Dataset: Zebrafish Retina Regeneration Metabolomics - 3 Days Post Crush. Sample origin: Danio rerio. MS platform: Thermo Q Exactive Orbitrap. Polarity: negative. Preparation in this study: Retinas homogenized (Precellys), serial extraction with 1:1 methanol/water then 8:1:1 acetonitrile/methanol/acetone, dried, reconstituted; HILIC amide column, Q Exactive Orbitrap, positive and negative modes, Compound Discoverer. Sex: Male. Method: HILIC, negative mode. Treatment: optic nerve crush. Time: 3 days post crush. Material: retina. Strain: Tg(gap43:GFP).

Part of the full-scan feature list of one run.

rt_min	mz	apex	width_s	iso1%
11.63	311.902	7.7e5	45	15
11.63	294.889	2.1e5	43	-
11.65	233.924	7.1e5	60	15
11.65	370.924	1.8e5	47	-
11.65	158.936	1.0e5	10	-
11.67	136.990	2.5e5	38	-
11.67	116.940	8.5e4	31	-
11.68	294.832	2.3e5	18	31
11.68	133.076	1.7e5	14	-
11.68	116.941	7.7e4	28	-
11.68	166.014	7.0e4	7	-
11.72	129.091	4.1e5	22	-
11.74	350.851	8.3e4	37	-
11.77	138.019	3.0e5	349	-
11.82	292.947	1.1e6	54	-
11.82	134.894	7.7e5	25	-
11.82	234.922	4.9e5	63	-
11.82	314.929	4.4e5	68	-
11.82	256.962	3.7e5	46	-
11.82	132.019	1.7e5	14	-
11.82	141.923	1.2e5	32	-
11.84	136.107	3.6e5	9	-
11.84	215.017	1.3e5	81	-
11.84	196.994	1.3e5	62	-
11.84	294.943	1.2e5	49	-
11.84	315.928	8.0e4	68	-
11.86	136.990	3.5e5	42	-
11.86	116.919	7.5e4	20	-
11.86	316.983	7.3e4	40	-
11.88	80.916	2.2e5	14	-
11.88	293.946	1.7e5	46	-
11.88	166.014	1.2e5	19	-
11.88	116.910	7.0e4	8	-
11.89	129.055	4.9e5	29	-
11.91	167.065	7.6e4	65	-
11.91	337.237	7.1e4	92	-
11.91	161.941	6.6e4	54	-
11.93	116.945	7.2e4	23	-
11.94	117.932	1.2e5	13	-
11.96	174.955	1.5e5	36	-
11.96	155.004	6.8e4	9	-
12.00	316.780	1.4e5	92	-
12.03	141.020	7.2e4	14	-
12.07	84.008	5.8e5	18	-
12.07	121.040	8.9e4	18	-
12.08	99.925	8.6e5	34	-
12.10	129.055	5.0e5	13	-
12.10	82.029	2.9e5	41	-
12.10	198.931	2.1e5	94	-
12.12	134.894	7.1e5	6	-
12.12	158.942	3.1e5	42	-
12.12	191.108	2.5e5	125	17
12.12	338.762	1.3e5	85	-
12.17	116.941	8.1e4	22	-
12.19	84.008	8.4e5	7	-
12.19	134.894	6.4e5	6	-
12.22	207.051	8.3e4	79	-
12.29	99.925	7.6e5	15	-
12.29	132.020	1.9e5	43	-
12.31	134.017	4.2e5	20	-
12.31	174.954	8.8e4	30	-
12.33	121.040	8.9e4	17	-
12.38	82.029	3.1e5	5	-
12.40	129.055	5.2e5	19	-
12.40	116.914	9.2e4	50	-
12.42	134.894	7.8e5	12	-
12.42	101.023	3.0e5	62	-
12.42	254.852	8.6e4	92	-
12.43	116.915	9.0e4	7	-
12.45	116.940	6.9e4	29	-
12.47	101.023	2.9e5	7	-
12.49	183.934	9.5e5	22	-
12.52	82.029	2.6e5	8	-
12.59	97.971	1.6e5	83	-
12.59	223.927	1.6e5	59	-
12.61	138.910	2.2e5	57	-
12.63	183.934	9.5e5	12	-
12.63	121.040	6.8e4	6	-
12.66	101.023	2.9e5	7	-
12.70	129.091	4.0e5	60	-
12.70	202.906	1.2e5	59	-
12.73	101.023	3.0e5	4	-
12.78	183.934	9.8e5	20	-
12.80	132.923	4.0e5	16	-
12.80	116.920	1.1e5	8	-
12.85	134.894	1.1e6	13	-
12.85	99.925	7.9e5	13	-
12.85	243.010	2.0e5	88	-
12.87	183.992	1.1e5	64	-
12.90	130.956	4.0e5	57	-
12.90	161.943	7.9e4	93	-
12.94	132.923	4.1e5	12	-
12.97	134.017	4.3e5	17	-
12.97	202.906	1.2e5	39	-
12.99	101.023	3.0e5	34	-
13.01	99.925	7.5e5	7	-
13.08	130.956	5.1e5	7	-
13.08	116.920	9.1e4	10	-
13.15	116.915	7.2e4	28	-
13.17	134.017	4.1e5	7	-
